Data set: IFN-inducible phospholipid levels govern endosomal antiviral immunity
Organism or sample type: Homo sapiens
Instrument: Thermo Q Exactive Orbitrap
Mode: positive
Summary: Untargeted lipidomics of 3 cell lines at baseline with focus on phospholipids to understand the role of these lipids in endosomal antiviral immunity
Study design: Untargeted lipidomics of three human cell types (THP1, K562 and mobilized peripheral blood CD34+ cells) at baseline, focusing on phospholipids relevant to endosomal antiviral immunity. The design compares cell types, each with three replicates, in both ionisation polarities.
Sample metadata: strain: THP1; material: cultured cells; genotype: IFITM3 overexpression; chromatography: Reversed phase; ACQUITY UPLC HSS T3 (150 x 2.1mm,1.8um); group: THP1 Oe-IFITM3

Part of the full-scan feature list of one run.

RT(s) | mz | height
555 | 662.476 | 5.9e4
555 | 812.588 | 5.5e4
555 | 828.610 | 4.2e4
555 | 1065.703 | 3.8e4
555 | 286.931 | 2.1e4
555 | 157.975 | 1.8e4
555 | 260.928 | 1.7e4
557 | 752.520 | 2.2e5
557 | 909.544 | 1.8e5
557 | 903.531 | 1.3e5
557 | 711.541 | 1.2e5
557 | 750.575 | 1.2e5
557 | 340.394 | 8.4e4
557 | 922.499 | 7.7e4
557 | 966.700 | 5.1e4
557 | 923.633 | 4.4e4
557 | 538.519 | 4.3e4
557 | 921.501 | 4.0e4
557 | 760.549 | 3.9e4
557 | 375.214 | 3.5e4
557 | 727.574 | 3.4e4
557 | 141.134 | 3.1e4
557 | 163.169 | 2.3e4
557 | 768.496 | 2.3e4
557 | 385.347 | 2.1e4
557 | 152.143 | 1.7e4
557 | 1006.666 | 1.2e5
557 | 784.548 | 8.3e4
557 | 520.509 | 8.2e4
557 | 830.569 | 7.5e4
557 | 534.452 | 6.9e4
557 | 1041.704 | 6.5e4
557 | 1062.633 | 4.0e4
557 | 772.550 | 3.7e4
557 | 699.552 | 3.5e4
557 | 864.623 | 3.0e4
557 | 240.232 | 1.9e4
557 | 142.145 | 1.6e4
558 | 694.480 | 2.2e5
558 | 776.544 | 1.9e5
558 | 505.400 | 1.2e5
558 | 719.570 | 7.4e4
558 | 658.526 | 4.8e4
558 | 548.468 | 4.3e4
558 | 663.480 | 3.7e4
558 | 817.576 | 2.2e4
558 | 173.129 | 1.8e4
559 | 662.512 | 2.1e5
559 | 786.601 | 7.6e4
559 | 712.492 | 7.3e4
559 | 218.032 | 6.2e4
559 | 798.524 | 3.7e4
559 | 220.028 | 2.8e4
559 | 802.560 | 2.7e4
559 | 716.462 | 2.7e4
559 | 225.209 | 1.9e4
560 | 799.546 | 1.6e5
560 | 920.622 | 1.2e5
560 | 643.565 | 9.5e4
560 | 724.527 | 4.8e4
560 | 925.577 | 4.2e4
560 | 903.595 | 3.9e4
560 | 670.481 | 2.4e4
560 | 136.112 | 1.9e4
560 | 469.365 | 1.4e5
560 | 469.329 | 5.8e4
560 | 787.567 | 3.1e4
560 | 242.175 | 2.0e4
560 | 201.063 | 1.7e4
562 | 913.577 | 2.8e5
562 | 366.373 | 2.6e5
562 | 688.491 | 1.8e5
562 | 632.530 | 1.1e5
562 | 618.512 | 1.0e5
562 | 553.390 | 9.4e4
562 | 715.574 | 7.4e4
562 | 935.559 | 4.8e4
562 | 648.523 | 4.2e4
562 | 710.473 | 3.5e4
562 | 837.497 | 2.9e4
562 | 811.603 | 2.8e4
562 | 721.546 | 2.7e4
562 | 238.036 | 2.5e4
562 | 929.548 | 2.3e4
562 | 201.976 | 1.8e4
562 | 891.595 | 2.8e5
562 | 340.357 | 1.5e5
562 | 726.543 | 9.5e4
562 | 686.509 | 9.1e4
562 | 427.378 | 6.2e4
562 | 485.431 | 4.2e4
562 | 722.577 | 3.8e4
562 | 657.234 | 3.2e4
562 | 159.113 | 1.5e4
563 | 802.534 | 3.3e5
563 | 1210.812 | 2.1e5
563 | 838.606 | 1.9e5
563 | 1251.839 | 1.6e5
563 | 1215.769 | 5.8e4
563 | 161.014 | 3.5e4
563 | 818.508 | 3.5e4
563 | 159.033 | 3.5e4
563 | 887.513 | 2.9e4
563 | 178.050 | 2.4e4
564 | 369.336 | 3.1e5
564 | 564.429 | 1.6e5
564 | 852.667 | 1.4e5
564 | 835.642 | 1.2e5
564 | 605.455 | 7.7e4
564 | 857.623 | 6.6e4
564 | 262.150 | 2.1e4
564 | 158.012 | 2.0e4
565 | 1237.815 | 1.5e5
565 | 720.495 | 1.4e5
565 | 1263.830 | 1.1e5
565 | 736.585 | 9.6e4
565 | 794.510 | 6.1e4
565 | 863.514 | 5.0e4
565 | 1259.797 | 4.9e4
565 | 737.493 | 3.2e4
565 | 1285.811 | 3.2e4
565 | 238.061 | 3.0e4
565 | 818.565 | 2.2e4
565 | 140.996 | 2.0e4
565 | 688.527 | 2.7e5
565 | 750.542 | 1.7e5
565 | 1026.692 | 1.3e5
565 | 828.550 | 1.3e5
565 | 844.614 | 1.2e5
565 | 520.509 | 7.4e4
565 | 619.566 | 7.2e4
565 | 896.620 | 6.3e4
565 | 218.070 | 6.3e4
565 | 691.574 | 5.2e4
565 | 797.588 | 4.7e4
565 | 825.582 | 4.7e4
565 | 812.616 | 4.6e4
565 | 369.351 | 4.2e4
565 | 879.596 | 3.7e4
565 | 920.677 | 3.6e4
565 | 841.573 | 3.4e4
565 | 901.577 | 2.6e4
565 | 217.012 | 2.6e4
565 | 547.403 | 2.5e4
565 | 873.492 | 2.3e4
567 | 708.497 | 2.7e5
567 | 875.600 | 7.1e4
567 | 748.549 | 7.0e4
567 | 834.522 | 5.9e4
567 | 615.570 | 4.5e4
567 | 155.159 | 3.8e4
567 | 677.496 | 3.1e4
567 | 450.937 | 2.1e4
567 | 804.548 | 2.8e5
567 | 516.426 | 1.0e5
567 | 776.589 | 9.8e4
567 | 218.010 | 7.5e4
567 | 141.144 | 4.8e4
567 | 480.926 | 3.2e4
567 | 155.163 | 2.8e4
567 | 197.197 | 2.6e4
567 | 141.146 | 2.6e4
567 | 127.127 | 2.5e4
568 | 851.600 | 2.8e5
568 | 760.487 | 2.0e5
568 | 591.570 | 1.6e5
568 | 934.637 | 1.4e5
568 | 802.605 | 1.3e5
568 | 657.582 | 1.2e5
568 | 594.485 | 8.0e4
568 | 873.584 | 5.5e4
568 | 917.609 | 4.5e4
568 | 828.509 | 3.2e4
568 | 939.593 | 3.2e4
569 | 761.627 | 3.3e5
569 | 820.516 | 1.2e5
569 | 748.596 | 8.0e4
569 | 1459.119 | 7.7e4
569 | 1485.141 | 7.5e4
569 | 732.035 | 7.0e4
569 | 461.362 | 6.0e4
569 | 1441.075 | 5.4e4
569 | 1462.081 | 4.6e4
569 | 819.515 | 4.5e4
569 | 550.423 | 4.3e4
569 | 824.578 | 4.0e4
569 | 1038.694 | 3.8e4
569 | 772.593 | 3.4e4
569 | 700.526 | 3.2e4
569 | 385.346 | 3.0e4
569 | 868.626 | 2.5e4
569 | 226.217 | 2.0e4
570 | 1406.142 | 2.2e5
570 | 1409.102 | 2.2e5
570 | 1412.062 | 7.8e4
570 | 727.036 | 7.3e4
570 | 1489.101 | 6.4e4
570 | 801.544 | 6.3e4
570 | 798.608 | 5.8e4
570 | 723.049 | 4.9e4
